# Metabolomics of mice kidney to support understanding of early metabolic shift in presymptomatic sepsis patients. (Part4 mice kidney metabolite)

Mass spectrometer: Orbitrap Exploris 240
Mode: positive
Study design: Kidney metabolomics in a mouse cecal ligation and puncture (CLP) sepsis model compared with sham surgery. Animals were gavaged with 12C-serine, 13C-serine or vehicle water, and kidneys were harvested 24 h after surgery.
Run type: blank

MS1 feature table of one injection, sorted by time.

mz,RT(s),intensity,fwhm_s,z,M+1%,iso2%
191.091,421,8.8e4,3,-,-,-
155.070,421,7.5e4,11,-,-,-
189.112,421,6.8e4,5,-,-,-
448.291,421,4.8e4,5,-,-,-
253.105,421,4.5e4,29,-,-,-
129.055,421,4.1e4,8,-,-,-
294.215,422,4.0e5,3,-,-,-
227.212,422,2.8e5,3,-,-,-
209.041,422,1.7e5,3,-,-,-
219.099,422,1.3e5,3,-,-,-
117.070,422,1.1e5,5,-,-,-
474.291,422,1.0e5,3,-,-,-
72.044,422,8.4e4,65,-,-,-
249.170,422,8.3e4,5,-,-,-
210.185,422,7.3e4,3,-,-,-
304.212,422,5.9e4,3,-,-,-
286.201,422,5.8e4,3,-,-,-
269.248,422,4.6e4,184,-,-,-
168.102,422,4.6e4,41,-,-,-
271.153,422,4.6e4,4,-,-,-
241.216,422,3.6e4,7,-,-,-
134.959,422,3.6e4,43,-,-,-
111.055,422,3.6e4,4,-,-,-
129.048,422,3.4e4,54,-,-,-
212.176,422,4.0e5,3,-,-,-
116.107,422,1.9e5,5,-,-,-
143.118,422,1.3e5,3,-,-,-
251.126,422,7.7e4,7,-,-,-
231.159,422,7.4e4,7,-,-,-
233.175,422,5.1e4,181,-,-,-
267.925,422,4.8e4,29,-,-,-
184.105,422,4.4e4,3,-,-,-
95.049,422,4.4e4,9,-,-,-
192.972,422,4.1e4,10,-,-,-
160.133,422,3.7e4,5,-,-,-
266.223,423,2.4e5,3,-,-,-
158.118,423,1.9e5,4,-,-,-
115.037,423,1.4e5,88,-,-,-
181.084,423,7.8e4,3,-,-,-
436.775,423,7.0e4,3,-,-,-
198.185,423,6.2e4,94,-,-,-
159.102,423,5.9e4,17,-,-,-
70.065,423,5.6e4,88,-,-,-
166.123,423,5.4e4,4,-,-,-
83.049,423,5.1e4,19,-,-,-
240.159,423,3.9e4,7,-,-,-
141.091,424,2.1e5,23,-,-,-
213.110,424,1.8e5,4,-,-,-
271.115,424,1.1e5,9,-,-,-
228.159,424,8.9e4,3,-,-,-
294.118,424,7.8e4,3,-,-,-
163.112,424,5.4e4,24,-,-,-
504.338,424,5.3e4,6,-,-,-
84.081,424,4.7e4,31,-,-,-
163.075,424,4.2e4,27,-,-,-
136.112,424,3.3e4,5,-,-,-
365.105,424,3.0e4,6,-,-,-
176.972,424,3.0e4,4,-,-,-
69.070,424,1.0e5,15,-,-,-
325.222,424,9.9e4,5,-,-,-
221.138,424,9.6e4,5,-,-,-
342.249,424,7.7e4,5,-,-,-
257.211,424,3.8e4,11,-,-,-
121.065,424,3.6e4,3,-,-,-
339.228,425,1.9e5,3,-,-,-
113.071,425,5.1e4,85,-,-,-
267.121,426,4.8e4,11,-,-,-
419.316,426,8.8e4,193,-,-,-
220.170,426,7.5e4,3,-,-,-
245.138,427,2.8e5,3,-,-,-
343.136,427,2.4e5,3,-,-,-
285.131,427,1.5e5,3,-,-,-
229.107,427,1.3e5,3,-,-,-
139.112,427,1.1e5,9,-,-,-
386.275,427,1.0e5,7,-,-,-
366.865,427,7.0e4,20,-,-,-
306.155,428,2.7e5,3,-,-,-
184.133,428,2.4e5,3,-,-,-
311.110,428,1.5e5,3,-,-,-
313.126,428,1.1e5,3,-,-,-
333.300,428,9.2e4,173,-,-,-
277.141,428,3.8e5,3,-,-,-
118.979,428,1.4e5,24,-,-,-
308.900,428,8.8e4,147,-,-,-
246.170,428,7.8e4,12,-,-,-
294.866,428,6.6e4,21,-,-,-
125.032,428,6.4e4,67,-,-,-
229.143,429,4.4e5,3,-,-,-
301.162,429,4.2e5,3,-,-,-
269.136,429,3.3e5,4,-,-,-
128.107,429,2.5e5,9,-,-,-
208.131,429,1.4e5,5,-,-,-
382.837,429,1.2e5,31,-,-,-
199.133,429,1.1e5,11,-,-,-
90.091,429,9.1e4,49,-,-,-
240.158,429,9.0e4,3,-,-,-
298.877,429,7.8e4,53,-,-,-
460.780,429,7.5e4,35,-,-,-
102.055,429,7.4e4,9,-,-,-
107.085,429,4.1e5,7,-,-,-
169.122,429,3.3e5,6,-,-,-
186.149,429,2.4e5,4,-,-,-
168.138,429,1.9e5,5,-,-,-
137.096,429,1.7e5,11,-,-,-
217.068,429,1.1e5,48,-,-,-
130.086,429,1.1e5,189,-,-,-
119.085,429,1.0e5,11,-,-,-
450.825,429,8.1e4,18,-,-,-
332.860,429,6.8e4,9,-,-,-
80.948,429,6.7e4,37,-,-,-
321.131,430,4.8e5,3,-,-,-
163.075,430,2.8e5,3,-,-,-
97.065,430,1.5e5,30,-,-,-
113.096,430,1.5e5,9,-,-,-
288.922,430,1.2e5,32,-,-,-
135.080,430,1.0e5,3,-,-,-
89.071,430,8.4e4,177,-,-,-
144.065,430,8.3e4,191,-,-,-
98.096,430,6.6e4,15,-,-,-
191.104,431,2.7e5,5,-,-,-
196.170,431,1.4e5,162,-,-,-
199.058,431,6.0e4,3,-,-,-
308.195,432,2.1e5,3,-,-,-
99.080,432,1.4e5,9,-,-,-
197.117,432,1.4e5,15,-,-,-
135.102,432,6.7e4,3,-,-,-
228.150,432,3.4e5,3,-,-,-
278.888,432,1.0e5,53,-,-,-
128.071,432,7.4e4,93,-,-,-
643.407,433,4.7e5,3,2,64,-
117.091,433,2.8e5,7,-,-,-
434.275,433,2.8e5,3,-,-,-
207.099,433,1.6e5,5,-,-,-
175.133,433,1.3e5,5,-,-,-
141.102,433,1.2e5,49,-,-,-
121.101,433,1.1e5,17,-,-,-
273.167,434,4.2e5,5,-,-,-
665.420,434,3.6e5,3,2,56,-
207.159,434,2.7e5,6,-,-,-
777.712,434,2.1e5,3,-,-,-
449.624,434,1.8e5,3,-,-,-
139.112,434,1.1e5,5,-,-,-
233.175,434,9.1e4,4,-,-,-
205.988,434,8.4e4,32,-,-,-
163.112,434,7.8e4,3,-,-,-
152.107,434,7.7e4,5,-,-,-
378.813,434,7.0e4,5,-,-,-
687.433,434,2.7e5,3,2,74,-
464.300,434,2.2e5,3,-,-,-
235.154,434,1.9e5,3,-,-,-
725.931,434,1.9e5,3,-,-,-
131.107,434,1.8e5,3,-,-,-
239.126,434,1.1e5,15,-,-,-
295.152,434,9.7e4,4,-,-,-
88.112,434,8.6e4,5,-,-,-
180.102,434,8.6e4,3,-,-,-
129.052,434,8.3e4,56,-,-,-
101.060,435,3.8e5,9,-,-,-
98.984,435,2.8e5,3,-,-,-
257.137,435,1.1e5,5,-,-,-
146.081,435,9.8e4,269,-,-,-
738.292,435,2.8e5,7,-,-,-
167.055,436,4.5e5,3,-,-,-
822.539,436,3.8e5,5,-,-,-
149.045,436,3.1e5,3,-,-,-
183.102,437,4.6e5,11,-,-,-
870.628,437,4.2e5,4,-,-,-
777.199,437,4.1e5,5,1,61,84
866.457,437,3.6e5,4,-,-,-
821.822,437,3.5e5,4,3,142,-
142.123,437,3.1e5,3,-,-,-
820.099,437,2.7e5,9,-,-,-
870.451,437,2.6e5,6,-,-,-
193.122,437,2.5e5,3,-,-,-
781.301,437,2.3e5,9,-,-,-
818.432,438,4.8e5,4,-,-,-
740.285,438,4.4e5,3,-,-,-
777.621,438,4.4e5,4,-,-,-
171.102,438,4.3e5,4,-,-,-
870.570,438,4.3e5,5,-,-,-
775.466,438,3.8e5,4,-,-,-
775.252,438,3.7e5,6,-,-,-
776.726,438,3.7e5,3,-,-,-
818.155,438,3.6e5,5,-,-,-
123.117,438,3.6e5,15,-,-,-
740.237,438,3.4e5,3,-,-,-
775.940,438,3.2e5,9,-,-,-
780.407,438,3.1e5,3,-,-,-
867.812,438,3.0e5,7,-,-,-
777.782,438,3.0e5,5,-,-,-
870.802,438,2.9e5,4,-,-,-
868.459,438,2.9e5,6,-,-,-
780.249,438,2.9e5,6,-,-,-
776.935,438,2.8e5,8,-,-,-
923.046,438,2.6e5,3,-,-,-
921.360,438,2.5e5,5,2,113,-
922.858,438,2.5e5,3,-,-,-
870.161,438,2.4e5,4,-,-,-
820.764,438,2.4e5,5,-,-,-
775.201,438,4.5e5,7,-,-,-
